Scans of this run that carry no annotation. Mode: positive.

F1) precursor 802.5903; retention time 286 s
	784.5829,10000
	802.5897,2455
	184.0734,1752
	369.3511,764

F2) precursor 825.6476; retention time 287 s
	807.5724,10000
	184.0732,2625
	185.0764,267

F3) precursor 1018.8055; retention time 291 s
	369.3510,10000
	1018.8024,2023
	518.4203,1776
	501.3941,1378
	621.3087,342

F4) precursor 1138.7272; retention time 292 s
	621.3088,10000
	638.3347,5542
	1138.7183,2258
	565.2455,573
	509.1864,306

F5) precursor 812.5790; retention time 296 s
	812.5728,10000
	794.5673,9092
	184.0733,1932

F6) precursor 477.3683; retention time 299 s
	477.3698,10000
	59.0633,4021
	363.3131,487
	454.3868,464
	417.1679,432
	459.4082,427
	335.1888,422
	445.3720,368
	149.0226,357
	436.3937,312
	380.3365,243
	459.3658,160
	445.4056,158
	442.3332,157

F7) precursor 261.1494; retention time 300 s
	98.9759,10000
	158.9939,3721
	244.1953,3640
	160.0354,3340
	160.0000,3145
	99.9800,2019
	141.0400,1476
	201.0620,881
	159.0329,784
	160.0071,393
	141.0095,369

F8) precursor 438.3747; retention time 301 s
	438.3749,10000
	239.1469,8213
	133.0851,2308
	421.3472,2180
	421.3630,1893
	257.9631,1666
	421.3174,1656
	421.2530,1183
	149.0270,1055
	89.0610,1033
	403.2524,926
	256.9638,832
	221.1544,686
	182.0901,622

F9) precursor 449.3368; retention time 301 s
	59.0630,10000
	449.3381,7568
	408.3591,679
	350.3452,361
	360.2037,293
	426.3884,239
	403.3389,232
	389.3469,228

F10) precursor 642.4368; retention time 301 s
	625.4062,10000
	642.4316,4771
	589.4810,2157
	105.0706,1119
	507.4032,1104
	505.3536,787
	467.3776,744
	313.2748,734
	607.4977,634
	411.3460,552
	351.2531,454
	227.1291,393
	385.2911,367
	607.3934,301

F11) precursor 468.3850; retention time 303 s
	468.3851,10000
	283.1758,5093
	451.3569,3887
	408.3680,1582
	433.4046,1375
	331.3217,1322
	451.3724,1082
	415.3908,1076
	89.0617,979
	451.4521,842
	410.3738,803
	133.0905,685
	426.3808,682
	408.3506,533

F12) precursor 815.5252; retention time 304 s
	219.1757,10000
	797.5822,7699
	798.5026,6372
	580.3343,2948
	184.0732,1955
	413.2685,1569
	686.3788,1327
	787.6121,1304
	658.3947,1076
	630.3165,1066
	362.1783,916
	369.3555,689
	524.2851,426
	552.3471,343

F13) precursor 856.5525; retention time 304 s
	856.5618,10000
	824.5762,2372
	806.5703,1075
	184.0735,797
	838.5980,610
	798.5715,525
	782.5702,496
	797.5014,331
	838.5685,245
	838.6608,147
	821.5706,134
	673.4871,122
	826.5881,112
	673.5305,101

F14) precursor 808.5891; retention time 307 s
	808.5943,10000
	790.5706,1186
	749.5284,1124
	625.5365,1091
	184.0736,713
	601.5221,107
	369.3535,76
	607.5247,74
	607.5538,51

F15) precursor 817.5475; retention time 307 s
	688.3932,10000
	744.4550,4670
	219.1735,4113
	632.3309,3411
	800.5228,2957
	184.0735,2775
	526.2906,2147
	470.2285,1763
	163.1116,1224
	576.2672,1170
	364.1862,920
	757.5569,895
	799.5818,886
	179.1062,852

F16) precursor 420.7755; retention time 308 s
	317.1793,10000
	335.1906,3135
	385.3395,1982
	411.7727,1971
	420.7751,1954
	315.1599,1224
	367.3409,724
	149.0243,698
	323.2242,640
	163.0172,482
	367.3259,384
	184.0722,362
	159.1198,337
	272.9149,294

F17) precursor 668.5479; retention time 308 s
	651.3788,10000
	668.5398,5210
	615.4971,4888
	533.4202,2510
	633.5048,1958
	363.1682,1528
	339.2937,1493
	493.3860,1462
	351.2535,1195
	369.3553,902
	227.1283,866
	419.2324,753
	307.1116,611
	509.3755,555

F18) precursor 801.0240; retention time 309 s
	184.0733,10000
	782.5704,839
	124.9998,319
	798.0103,305

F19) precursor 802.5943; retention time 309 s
	784.5814,10000
	802.5908,3342
	184.0733,1676

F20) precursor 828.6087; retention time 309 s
	810.5979,10000
	828.6091,5269
	184.0730,1592

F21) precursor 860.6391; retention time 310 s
	784.5840,10000
	802.5943,6450
	860.6329,4509
	184.0730,1503
	842.5739,467
	801.4985,293

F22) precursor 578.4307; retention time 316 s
	578.4343,10000
	537.3867,7476
	385.3477,6416
	367.3398,5195
	518.4264,2778
	561.4360,1735
	369.3498,1642
	384.3325,1418
	367.3252,1136
	384.3539,957
	291.1535,833
	159.1091,693
	241.1868,569
	184.0659,497

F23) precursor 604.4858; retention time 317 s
	369.3528,10000
	604.4908,1823
	587.4558,663
	243.2086,556
	384.3307,490
	287.2737,376
	368.2142,373
	161.1333,299
	229.1906,252
	147.1168,219
	587.4261,202
	587.4911,202

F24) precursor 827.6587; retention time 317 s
	809.5858,10000
	184.0735,1869
	185.0759,280

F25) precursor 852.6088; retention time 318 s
	834.5970,10000
	852.6055,8711
	575.5013,1931
	184.0733,1798
	835.5248,305

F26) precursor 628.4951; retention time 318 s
	369.3508,10000
	587.1774,2401
	611.4674,1095
	367.3343,526
	383.3716,464
	371.1001,414
	397.3820,380
	355.0750,328
	383.3303,319
	147.1171,258
	610.4794,252
	175.1461,230
	383.3526,218

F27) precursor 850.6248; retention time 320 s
	832.5821,10000
	184.0731,1985
	791.5146,303

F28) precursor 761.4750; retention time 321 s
	219.1738,10000
	688.3942,4939
	632.3282,3983
	744.4571,3357
	576.2650,911
	184.0729,493
	163.1115,493
	520.2039,414
	726.5208,361
	179.1043,346
	526.2896,340
	369.3549,337
	631.3326,308
	519.1969,236

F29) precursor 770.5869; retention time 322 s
	770.5754,10000
	369.3503,6714
	367.3351,5493
	735.5532,4458
	717.5433,1978
	383.3286,1862
	753.5580,1764
	370.3546,1112
	349.2020,992
	384.3344,894
	385.3444,712
	371.3569,692
	367.2092,581
	431.3513,377

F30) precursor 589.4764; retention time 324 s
	589.4797,10000
	369.3494,2225
	571.4622,1644
	548.4357,1035
	370.3622,756
	370.3921,756
	243.2042,613
	311.2717,520
	382.3543,384
	146.0815,237
	385.3392,193
	203.0916,140
	109.1068,103

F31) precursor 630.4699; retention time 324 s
	630.4758,10000
	369.3519,5938
	613.4620,1005
	370.3514,740
	367.3398,565
	613.4383,460
	612.4874,345
	621.3348,318
	595.4424,283
	371.3587,217
	161.1321,204
	371.1041,179
	355.0609,175
	147.1185,169

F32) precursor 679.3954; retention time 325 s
	679.3962,10000
	340.3583,2336
	621.3511,468
	59.0623,406
	621.3179,173
	311.1733,163
	311.1148,130
	619.4389,115
	619.1860,92
	184.0774,63
	370.3419,53

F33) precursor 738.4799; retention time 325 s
	465.2829,10000
	293.2063,9767
	88.1133,8313
	372.3831,7945
	605.4760,7763
	721.5315,6403
	720.5336,6123
	367.3371,5848
	721.4442,5568
	385.3456,5233
	411.3169,4716
	369.3538,4185
	373.3867,3406
	370.3392,3192

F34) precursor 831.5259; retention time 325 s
	813.6049,10000
	786.4893,2390
	184.0730,1800
	786.5193,1229
	800.5645,948
	219.1737,785
	796.5694,764
	811.6108,734
	772.5287,716
	401.2033,711
	568.3305,706
	604.3316,697
	185.0809,654
	350.1699,579

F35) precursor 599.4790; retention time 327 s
	369.3522,10000
	370.3470,7465
	59.0632,4980
	231.0936,3629
	369.3673,3442
	161.1307,1894
	175.1478,1580
	581.4200,1439
	135.1253,1041
	539.3756,693

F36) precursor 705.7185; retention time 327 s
	340.3571,10000
	366.3739,9310
	184.0734,7912
	705.7216,4942
	349.3475,1945
	370.3526,1696
	369.3611,1601
	645.2910,1255
	185.0739,1146
	632.3372,621
	317.1824,550
	687.4971,485
	366.4023,473
	59.0610,379

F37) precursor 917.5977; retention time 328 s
	917.5985,10000
	219.1746,2485
	524.2754,1649
	631.3210,1455
	552.3448,828
	770.5151,816
	519.1943,575
	468.2157,554
	687.3883,478
	470.3728,463
	575.2602,452
	469.3651,423
	217.1596,388
	306.1098,353

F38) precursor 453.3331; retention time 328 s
	453.3313,10000
	187.0352,2710
	435.3840,840
	88.1133,347
	240.1454,230
	435.3654,172
	88.0803,116
	367.3814,95
	239.1546,76

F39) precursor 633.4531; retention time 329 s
	633.4465,10000
	370.3561,1136
	369.3518,762
	383.3373,652
	386.3644,378
	615.4261,358
	265.1001,333
	264.0899,273
	598.4680,265
	580.4416,232
	337.2742,177
	598.4431,176
	616.4923,145
	330.2854,131

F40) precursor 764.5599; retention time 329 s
	764.5504,10000
	383.3295,1890
	747.5201,1294
	729.5162,701
	293.2083,641
	437.3235,573
	631.4794,561
	369.3522,552
	465.2846,479
	579.5269,437
	747.5643,334
	491.2975,298
	413.2621,271
	631.5011,257

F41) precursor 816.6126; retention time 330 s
	816.6011,10000
	798.5981,9224
	184.0723,1744
	799.5259,251
	369.3486,222
	219.1747,196

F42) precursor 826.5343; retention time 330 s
	808.5818,10000
	184.0731,2129

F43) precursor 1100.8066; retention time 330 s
	653.4385,10000
	670.4705,7080
	1082.7051,1643
	559.4515,1279
	431.3482,951
	654.4980,943
	369.3482,823
	637.4444,720
	654.4293,639
	1083.7037,587
	1083.7755,587
	654.4590,487
	1070.5861,467
	670.5112,462

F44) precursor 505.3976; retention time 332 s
	505.3990,10000
	59.0627,4375
	470.3743,3792
	392.2883,657
	392.2268,394
	117.0370,277
	386.2472,261
	445.3636,140

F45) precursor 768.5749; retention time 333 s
	768.5659,10000
	369.3521,8042
	383.3315,3569
	733.5350,2231
	367.3373,1729
	751.5494,1389
	365.1957,937
	715.5175,600
	184.0746,436
	383.2065,350
	697.5157,323
	347.1857,311
	750.5645,311
	259.2425,247

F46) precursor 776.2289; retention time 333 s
	776.2312,10000
	371.1020,4724
	355.0688,4414
	445.1193,2487
	429.0888,2228
	503.1058,1696
	281.0506,1536
	741.1916,1490
	341.0191,1282
	223.0632,632
	519.1404,608
	266.9993,510
	297.0809,508
	299.0617,413

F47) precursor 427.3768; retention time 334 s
	427.3710,10000
	185.1189,7279
	410.4048,3192
	203.1336,1497
	167.1065,679
	121.0998,674
	315.2546,621
	71.0872,590
	97.1031,345
	139.1071,206

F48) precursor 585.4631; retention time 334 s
	368.3409,10000
	585.4647,8481
	367.3360,5308
	370.3571,5151
	384.3307,2683
	369.3477,2285
	383.3353,1715
	195.0364,1071
	241.1889,1021
	413.2793,891
	300.0195,759
	59.0623,715
	385.3392,645
	59.0693,253

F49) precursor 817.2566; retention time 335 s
	817.2553,10000
	799.6003,5751
	219.1739,3119
	730.5354,2876
	184.0730,2182
	800.5129,1502
	179.1072,1258
	798.5895,950
	470.2287,755
	59.0622,729
	632.3340,653
	688.4026,506
	782.5062,495
	582.3548,489

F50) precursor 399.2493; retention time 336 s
	399.2464,10000
	299.1613,4802
	338.9654,2458
	256.9623,2347
	199.0766,1760
	381.3181,1414
	101.0966,760
	274.9783,720
	149.0190,471
	98.9773,400
	225.0886,362
	356.9760,334
	382.3531,283
	382.3752,283

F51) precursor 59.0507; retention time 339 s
	59.0643,10000
	59.0532,2004
	58.8842,289

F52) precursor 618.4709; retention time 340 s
	369.3520,10000
	618.4751,2825
	601.4498,977
	383.3326,446
	88.1134,402
	368.1693,273
	161.1325,272
	175.1476,243
	600.5117,242

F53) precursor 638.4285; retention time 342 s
	621.3088,10000
	638.4343,6978
	88.1135,2120
	509.1853,2001
	565.2441,1450
	603.4910,593
	453.1190,562
	279.1144,415
	271.2036,289
	335.1772,279
	223.0512,257

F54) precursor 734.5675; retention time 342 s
	734.5660,10000
	572.5229,9214
	554.5134,5332
	383.3306,2026
	536.5052,1166
	717.5246,1077
	282.2789,989
	384.3336,784
	184.0749,648
	716.5530,569
	369.3469,532
	370.3528,383
	681.5422,312
	717.5468,310

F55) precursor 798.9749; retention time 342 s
	391.2823,10000
	780.5613,3494
	149.0228,2007
	184.0728,1639
	279.1577,1090
	369.3416,748
	261.1465,613
	167.0345,546
	763.5617,450
	411.3096,440
	429.3745,393
	605.4894,329
	738.5562,295
	465.2721,292

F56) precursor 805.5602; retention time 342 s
	805.5588,10000
	220.1777,2056
	219.1744,1650
	221.1810,1143
	788.5377,943
	222.1841,392
	184.0731,250
	718.5917,191
	223.1842,106
	787.5971,104
	802.9803,102
	770.5665,95
	718.5471,83
	369.3513,79

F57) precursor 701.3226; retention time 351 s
	184.0746,10000
	369.3504,3596
	684.4917,2904
	383.3205,2825
	684.4720,2323
	124.9955,992
	370.3546,855

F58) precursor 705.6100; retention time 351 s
	184.0738,10000
	185.0768,3691
	186.0783,1617
	687.5710,498
	703.3150,327
	125.0001,280

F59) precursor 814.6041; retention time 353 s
	756.5516,10000
	814.6089,6831
	184.0726,1553
	796.6149,1287
	627.5310,359
	369.3517,222

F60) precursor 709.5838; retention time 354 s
	650.5020,10000
	526.5147,5538
	383.3302,2040
	184.0729,1817
	496.5034,869
	185.0761,776
	186.0794,774
	692.5042,628
	502.4922,568
	649.4912,467
	370.3557,465
	369.3503,459
	520.4949,325
	385.3437,297

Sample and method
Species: Rattus norvegicus
Method: reversed phase LC-QTOF
Material: plasma
Genotype: high capacity runner
Treatment: caloric restriction 40%
Time: 52 weeks of diet
Feeding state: Fed
Study: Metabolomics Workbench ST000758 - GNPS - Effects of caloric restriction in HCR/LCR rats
